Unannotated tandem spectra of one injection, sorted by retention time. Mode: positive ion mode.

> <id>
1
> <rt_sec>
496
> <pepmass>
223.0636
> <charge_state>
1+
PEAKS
78.071; 12
158.973; 13
209.012; 20
223.064; 100

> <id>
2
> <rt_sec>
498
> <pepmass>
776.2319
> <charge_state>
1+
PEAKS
91.058; 37
149.045; 16
167.056; 15
223.064; 30
225.043; 18
268.979; 7
281.051; 15
285.010; 54
297.085; 7
299.062; 72
355.070; 100
359.029; 46
371.101; 30
429.088; 24

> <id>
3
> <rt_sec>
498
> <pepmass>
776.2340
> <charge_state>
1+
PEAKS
91.058; 41
149.045; 21
167.056; 13
223.064; 30
225.043; 24
281.052; 14
285.010; 61
297.083; 11
299.062; 80
341.019; 12
355.070; 100
359.029; 45
371.102; 34
429.089; 22

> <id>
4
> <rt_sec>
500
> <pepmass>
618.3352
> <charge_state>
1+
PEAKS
105.073; 13
229.002; 40
239.060; 14
251.095; 22
255.054; 17
257.033; 19
277.148; 13
283.031; 13
295.158; 33
307.158; 100
325.078; 15
367.125; 19
411.189; 23
495.225; 14

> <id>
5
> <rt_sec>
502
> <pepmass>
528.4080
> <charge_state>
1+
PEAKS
91.057; 2
209.048; 100
211.065; 1
225.043; 2
251.095; 44
253.111; 2
269.107; 2
461.331; 6
487.384; 6
505.393; 32

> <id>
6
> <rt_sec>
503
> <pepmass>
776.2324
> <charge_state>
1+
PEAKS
91.058; 39
149.045; 17
167.056; 17
223.064; 31
225.043; 23
281.051; 16
285.010; 59
297.083; 10
299.062; 78
341.018; 10
355.070; 100
359.029; 47
371.102; 32
429.089; 28

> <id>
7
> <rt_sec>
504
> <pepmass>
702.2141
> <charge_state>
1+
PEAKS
91.058; 52
149.045; 17
167.056; 21
223.064; 44
225.043; 33
268.979; 10
281.051; 14
285.010; 70
299.062; 65
341.018; 11
355.070; 100
359.029; 61
371.102; 32
429.089; 34

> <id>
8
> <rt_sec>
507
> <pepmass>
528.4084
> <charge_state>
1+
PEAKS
91.057; 1
209.048; 100
211.064; 2
225.044; 2
227.022; 2
251.095; 39
253.111; 2
269.106; 1
312.252; 1
312.285; 2
461.330; 5
487.382; 4
505.393; 31

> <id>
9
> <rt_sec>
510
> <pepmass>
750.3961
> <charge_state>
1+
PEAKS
91.057; 14
105.073; 19
119.089; 9
133.105; 16
147.120; 14
229.002; 29
255.054; 13
257.034; 15
307.158; 100
367.124; 10
411.187; 12
467.194; 13
495.228; 35
511.259; 13

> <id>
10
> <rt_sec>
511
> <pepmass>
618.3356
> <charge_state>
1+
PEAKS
209.048; 14
214.986; 14
229.001; 42
251.095; 22
255.054; 15
257.033; 15
277.147; 22
283.031; 17
295.158; 38
307.158; 100
325.078; 14
409.208; 18
411.187; 21
495.227; 21

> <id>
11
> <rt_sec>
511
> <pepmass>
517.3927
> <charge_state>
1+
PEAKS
197.012; 12
198.991; 10
213.007; 20
214.986; 47
225.043; 9
229.002; 100
230.981; 12
232.997; 7
239.059; 12
241.038; 9
247.012; 11
255.054; 18
257.033; 23
517.393; 75

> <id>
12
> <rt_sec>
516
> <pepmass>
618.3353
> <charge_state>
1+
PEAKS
214.986; 12
229.002; 41
239.059; 12
251.095; 18
255.054; 14
257.034; 20
277.149; 19
295.158; 33
307.158; 100
325.078; 19
367.125; 20
383.157; 12
411.186; 21
495.231; 16

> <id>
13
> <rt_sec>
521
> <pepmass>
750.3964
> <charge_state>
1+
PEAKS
91.058; 16
105.073; 21
119.089; 9
133.105; 12
147.120; 17
229.001; 25
255.054; 11
257.033; 14
307.158; 100
312.289; 10
367.125; 10
411.187; 12
467.196; 17
495.227; 33

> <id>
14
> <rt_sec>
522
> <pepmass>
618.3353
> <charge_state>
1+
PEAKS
105.073; 14
147.120; 13
229.002; 44
251.095; 22
255.055; 17
257.033; 19
277.147; 24
283.030; 16
295.158; 39
307.158; 100
325.078; 20
367.125; 18
411.187; 21
495.228; 21

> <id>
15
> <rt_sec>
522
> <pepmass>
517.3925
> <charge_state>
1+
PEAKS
197.012; 14
198.991; 9
213.007; 25
214.986; 45
225.043; 7
229.002; 100
230.981; 11
232.997; 8
239.059; 12
241.039; 9
247.012; 10
255.054; 18
257.033; 25
517.393; 95

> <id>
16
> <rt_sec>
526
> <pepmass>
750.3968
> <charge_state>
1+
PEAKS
91.058; 17
105.073; 22
119.089; 11
133.104; 17
147.120; 19
229.002; 21
239.059; 11
255.053; 10
257.034; 10
307.158; 100
325.078; 10
411.187; 14
467.195; 15
495.226; 28

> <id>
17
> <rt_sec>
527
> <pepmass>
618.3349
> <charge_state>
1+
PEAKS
147.120; 13
214.986; 14
229.002; 38
251.095; 16
255.055; 15
257.033; 20
277.146; 18
283.031; 13
295.158; 29
307.158; 100
325.078; 14
367.124; 13
411.187; 24
495.228; 21

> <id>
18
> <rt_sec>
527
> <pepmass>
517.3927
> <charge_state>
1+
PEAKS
197.012; 11
198.991; 11
213.007; 25
214.986; 47
225.044; 8
229.002; 100
230.981; 11
232.996; 8
239.059; 13
241.038; 10
247.013; 12
255.054; 16
257.033; 25
517.393; 89

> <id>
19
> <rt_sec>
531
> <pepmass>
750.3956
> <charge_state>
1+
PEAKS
91.057; 17
105.073; 26
119.089; 16
133.104; 15
147.120; 21
214.986; 15
229.002; 35
255.053; 12
257.033; 17
307.158; 100
312.279; 11
325.078; 12
467.196; 16
495.227; 36

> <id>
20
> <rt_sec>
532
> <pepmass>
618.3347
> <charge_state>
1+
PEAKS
214.986; 16
229.001; 45
239.059; 19
251.097; 18
255.054; 19
257.033; 22
277.148; 25
295.157; 29
307.158; 100
325.078; 16
367.125; 18
383.157; 13
411.188; 25
495.228; 19

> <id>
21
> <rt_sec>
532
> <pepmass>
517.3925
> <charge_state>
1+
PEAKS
197.012; 9
198.991; 11
210.991; 7
213.007; 23
214.986; 46
229.002; 100
230.981; 14
232.997; 8
239.059; 10
241.038; 9
247.012; 9
255.054; 15
257.033; 20
517.393; 85

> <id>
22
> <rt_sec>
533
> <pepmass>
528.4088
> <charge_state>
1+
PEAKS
209.048; 100
211.064; 1
225.043; 2
227.022; 1
251.095; 37
253.111; 3
269.105; 1
461.330; 4
487.383; 3
505.393; 27

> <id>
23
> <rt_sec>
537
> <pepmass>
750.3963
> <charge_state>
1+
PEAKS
91.057; 12
105.073; 20
119.089; 10
133.104; 9
147.120; 15
229.002; 21
255.054; 10
257.033; 14
307.158; 100
312.302; 12
411.188; 18
467.194; 20
495.226; 28
511.257; 8

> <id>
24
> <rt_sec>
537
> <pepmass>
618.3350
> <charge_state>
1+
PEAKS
147.120; 13
214.986; 14
229.002; 38
251.095; 15
257.034; 20
277.146; 18
283.031; 14
295.158; 38
307.158; 100
325.077; 15
367.124; 16
383.157; 13
411.186; 27
495.225; 18

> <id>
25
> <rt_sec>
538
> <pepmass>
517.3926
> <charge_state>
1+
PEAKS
197.012; 12
198.991; 9
213.007; 21
214.986; 47
225.043; 8
229.002; 100
230.981; 11
232.997; 7
239.059; 11
241.039; 10
247.012; 9
255.054; 15
257.033; 21
517.392; 82

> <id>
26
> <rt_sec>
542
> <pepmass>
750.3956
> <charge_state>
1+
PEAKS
91.058; 15
105.073; 25
119.089; 13
133.105; 14
147.121; 16
213.007; 13
214.987; 12
229.001; 31
255.054; 10
257.033; 18
307.158; 100
325.080; 10
467.197; 18
495.228; 30

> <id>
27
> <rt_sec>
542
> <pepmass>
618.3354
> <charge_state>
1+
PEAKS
105.073; 12
229.002; 29
251.096; 15
255.053; 12
257.033; 18
277.147; 18
295.158; 39
307.158; 100
312.320; 12
325.076; 19
367.125; 13
409.207; 16
411.189; 23
495.228; 25

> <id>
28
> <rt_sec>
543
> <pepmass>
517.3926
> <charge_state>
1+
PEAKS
197.012; 12
198.991; 11
213.007; 26
214.986; 49
225.044; 9
229.002; 100
230.981; 11
232.996; 8
239.059; 11
241.037; 10
247.012; 9
255.054; 16
257.033; 21
517.393; 78

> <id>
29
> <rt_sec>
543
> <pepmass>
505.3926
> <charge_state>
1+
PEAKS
78.076; 1
91.058; 2
209.048; 100
225.043; 1
227.022; 3
251.095; 42
251.121; 2
253.112; 2
269.106; 2
312.283; 2
312.318; 2
461.330; 4
487.385; 5
505.393; 33

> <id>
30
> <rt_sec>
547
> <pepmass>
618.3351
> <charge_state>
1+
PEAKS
91.058; 13
105.073; 16
229.002; 37
239.059; 14
251.096; 19
255.053; 17
257.033; 22
277.149; 17
295.158; 33
307.158; 100
325.078; 18
367.123; 19
411.187; 19
495.228; 20

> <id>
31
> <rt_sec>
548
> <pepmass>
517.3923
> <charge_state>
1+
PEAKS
197.012; 13
198.991; 9
213.007; 21
214.986; 45
225.044; 10
229.002; 100
230.981; 12
232.997; 9
239.059; 13
241.038; 10
247.013; 10
255.054; 17
257.033; 20
517.393; 87

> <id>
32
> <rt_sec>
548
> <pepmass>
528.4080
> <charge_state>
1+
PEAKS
91.057; 2
209.048; 100
211.063; 1
225.043; 1
227.023; 1
251.095; 44
253.111; 3
269.106; 2
312.309; 1
461.330; 7
487.381; 5
505.393; 37

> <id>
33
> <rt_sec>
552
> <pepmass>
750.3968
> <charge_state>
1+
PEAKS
91.057; 13
105.073; 16
133.105; 9
147.121; 18
214.986; 10
229.002; 21
239.058; 11
257.033; 17
307.158; 100
312.363; 9
411.187; 11
467.196; 16
495.225; 36
511.256; 10

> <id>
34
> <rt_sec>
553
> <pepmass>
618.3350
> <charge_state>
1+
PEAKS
105.073; 16
229.002; 31
251.095; 19
255.053; 13
257.033; 17
277.147; 22
283.031; 15
295.158; 36
307.158; 100
325.075; 17
367.124; 16
383.156; 16
411.187; 25
495.223; 15

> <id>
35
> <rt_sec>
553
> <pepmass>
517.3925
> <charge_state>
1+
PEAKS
197.012; 11
198.991; 10
213.007; 25
214.986; 48
225.043; 8
229.002; 100
230.981; 10
232.997; 8
239.059; 12
241.038; 9
247.012; 9
255.054; 17
257.033; 23
517.392; 80

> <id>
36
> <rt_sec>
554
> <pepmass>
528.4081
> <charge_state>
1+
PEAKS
91.058; 2
209.048; 100
225.043; 2
227.022; 1
251.095; 36
253.111; 2
269.107; 2
461.329; 4
487.382; 4
505.393; 24

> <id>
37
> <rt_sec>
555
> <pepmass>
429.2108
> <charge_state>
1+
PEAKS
78.080; 8
78.084; 6
82.942; 4
110.048; 4
204.959; 6
312.276; 5
312.316; 13
312.350; 10
317.086; 34
429.211; 100

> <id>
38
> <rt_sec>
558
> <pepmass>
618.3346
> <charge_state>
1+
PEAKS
209.049; 14
214.986; 12
229.002; 37
251.095; 19
257.034; 18
277.147; 19
283.030; 16
295.158; 31
307.158; 100
325.078; 19
367.126; 14
411.186; 19
467.196; 12
495.227; 13

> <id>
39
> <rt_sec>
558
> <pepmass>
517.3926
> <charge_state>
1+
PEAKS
197.012; 12
198.991; 9
213.007; 23
214.986; 46
225.043; 7
229.002; 100
230.981; 13
232.997; 7
239.059; 11
241.038; 9
247.013; 9
255.054; 15
257.033; 22
517.393; 84

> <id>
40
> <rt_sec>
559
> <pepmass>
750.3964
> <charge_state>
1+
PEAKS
91.057; 15
105.073; 18
119.089; 12
133.105; 9
147.121; 18
175.152; 9
229.002; 24
255.054; 12
257.033; 11
307.158; 100
367.124; 9
411.186; 12
467.196; 23
495.226; 31

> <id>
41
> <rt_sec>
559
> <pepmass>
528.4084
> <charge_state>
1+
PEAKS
91.057; 2
193.016; 1
209.048; 100
225.043; 2
227.023; 2
251.095; 41
253.110; 2
269.106; 1
461.331; 5
487.381; 4
505.393; 28

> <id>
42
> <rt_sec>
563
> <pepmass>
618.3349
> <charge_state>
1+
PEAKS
105.073; 16
229.002; 31
239.060; 14
251.094; 16
255.053; 18
257.033; 16
277.148; 18
283.031; 11
295.158; 33
307.158; 100
325.078; 16
367.126; 17
411.188; 22
495.226; 16

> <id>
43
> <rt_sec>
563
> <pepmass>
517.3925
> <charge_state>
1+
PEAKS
197.012; 12
198.991; 7
213.007; 26
214.986; 48
225.043; 8
229.002; 100
230.981; 13
232.996; 6
239.059; 11
241.039; 9
247.013; 10
255.054; 16
257.033; 23
517.393; 96

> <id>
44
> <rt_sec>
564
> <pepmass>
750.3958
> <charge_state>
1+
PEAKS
91.058; 21
105.073; 24
119.089; 11
133.104; 12
147.120; 11
175.151; 8
229.001; 30
255.054; 10
257.033; 12
307.158; 100
325.078; 9
411.187; 9
467.194; 17
495.227; 29

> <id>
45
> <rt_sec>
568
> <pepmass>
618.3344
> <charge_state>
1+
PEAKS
91.057; 12
229.002; 30
251.095; 18
255.053; 17
257.033; 21
277.147; 20
283.031; 12
295.158; 30
307.158; 100
325.077; 13
367.125; 13
411.187; 18
467.195; 11
495.226; 20

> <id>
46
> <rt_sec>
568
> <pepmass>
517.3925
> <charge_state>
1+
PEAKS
197.012; 12
198.991; 11
210.991; 8
213.007; 25
214.986; 47
225.043; 8
229.002; 100
230.981; 13
239.058; 11
241.038; 8
247.013; 11
255.053; 17
257.033; 24
517.393; 92

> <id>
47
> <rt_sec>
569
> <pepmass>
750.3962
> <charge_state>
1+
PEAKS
91.058; 18
105.073; 24
133.105; 14
147.120; 16
213.007; 10
229.002; 27
239.059; 12
255.054; 12
257.034; 14
307.158; 100
312.347; 16
411.188; 11
467.195; 19
495.228; 38

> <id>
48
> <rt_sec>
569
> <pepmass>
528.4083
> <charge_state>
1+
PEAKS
91.058; 1
193.016; 1
209.048; 100
225.044; 2
227.022; 1
251.095; 42
253.111; 2
269.106; 2
312.349; 1
461.330; 5
487.382; 5
505.393; 31

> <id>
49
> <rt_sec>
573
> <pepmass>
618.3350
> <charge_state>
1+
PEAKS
105.073; 13
147.120; 15
229.002; 43
239.059; 13
251.095; 18
255.054; 14
257.033; 15
277.147; 19
295.158; 35
307.158; 100
325.077; 13
409.209; 13
411.187; 28
495.225; 18

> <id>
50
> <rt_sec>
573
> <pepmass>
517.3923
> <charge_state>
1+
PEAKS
197.012; 11
198.991; 9
213.007; 23
214.986; 45
225.043; 7
229.002; 100
230.981; 14
232.997; 7
239.058; 11
241.038; 8
247.013; 11
255.054; 12
257.033; 24
517.392; 76

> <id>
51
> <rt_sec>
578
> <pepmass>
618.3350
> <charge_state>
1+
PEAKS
105.073; 15
147.121; 13
209.048; 13
214.987; 12
229.002; 29
251.095; 17
257.032; 16
277.149; 15
295.157; 26
307.158; 100
325.077; 13
367.126; 16
411.186; 23
495.224; 15

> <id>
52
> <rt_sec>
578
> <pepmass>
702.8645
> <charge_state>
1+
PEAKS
90.977; 34
158.964; 50
226.952; 100
294.939; 4
312.357; 1
312.387; 1
362.927; 20
430.914; 7

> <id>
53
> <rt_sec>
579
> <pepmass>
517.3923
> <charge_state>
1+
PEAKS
197.012; 10
198.992; 7
213.007; 23
214.986; 47
225.043; 7
229.002; 100
230.981; 10
232.996; 11
239.059; 13
241.039; 8
247.013; 9
255.054; 12
257.033; 23
517.393; 82

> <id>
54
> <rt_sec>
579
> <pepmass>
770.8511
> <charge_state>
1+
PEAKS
90.977; 32
91.891; 1
158.964; 51
226.952; 100
294.939; 3
362.927; 17
430.915; 9

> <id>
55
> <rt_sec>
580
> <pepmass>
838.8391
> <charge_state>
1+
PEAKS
90.977; 36
158.964; 49
226.952; 100
294.941; 4
312.327; 1
312.358; 2
362.927; 21
430.914; 16
498.901; 2

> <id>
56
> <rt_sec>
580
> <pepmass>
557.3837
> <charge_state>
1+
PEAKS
80.948; 3
90.977; 3
91.892; 3
118.055; 2
158.964; 4
226.953; 4
557.386; 100

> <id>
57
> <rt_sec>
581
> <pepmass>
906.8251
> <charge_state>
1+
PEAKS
78.085; 1
90.977; 28
148.164; 1
158.964; 45
226.952; 100
294.939; 3
312.322; 2
312.353; 2
312.384; 2
362.927; 16
362.969; 2
430.914; 17
498.907; 2

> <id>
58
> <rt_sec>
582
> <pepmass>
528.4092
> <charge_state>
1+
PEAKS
91.057; 2
209.048; 100
225.044; 2
227.023; 1
251.095; 37
253.111; 2
269.106; 2
461.329; 4
487.382; 4
505.392; 26

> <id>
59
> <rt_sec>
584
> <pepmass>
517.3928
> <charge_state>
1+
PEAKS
197.012; 11
198.991; 10
213.007; 24
214.986; 43
225.043; 9
229.002; 98
230.981; 13
232.996; 7
239.059; 14
241.038; 10
247.012; 10
255.054; 16
257.033; 23
517.392; 100

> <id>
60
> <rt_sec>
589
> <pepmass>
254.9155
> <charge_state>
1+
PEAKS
78.093; 8
113.964; 30
118.968; 11
137.964; 14
141.958; 18
141.984; 11
155.975; 33
156.975; 9
190.872; 20
208.883; 100
226.893; 43
231.899; 63
248.878; 8
249.909; 21

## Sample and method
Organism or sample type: Escherichia coli
Acquired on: Q Exactive
Study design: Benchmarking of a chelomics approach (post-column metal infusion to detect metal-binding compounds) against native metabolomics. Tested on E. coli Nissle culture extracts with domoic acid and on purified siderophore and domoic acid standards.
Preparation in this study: Culture extracts and standards analysed by LC-MS on a Q Exactive, native mode or chelomics mode with post-column metal (Fe, Cu, Zn) addition.
Material: culture extract
Strain: Nissle
Method: chelomics
Treatment: domoic acid
Dataset: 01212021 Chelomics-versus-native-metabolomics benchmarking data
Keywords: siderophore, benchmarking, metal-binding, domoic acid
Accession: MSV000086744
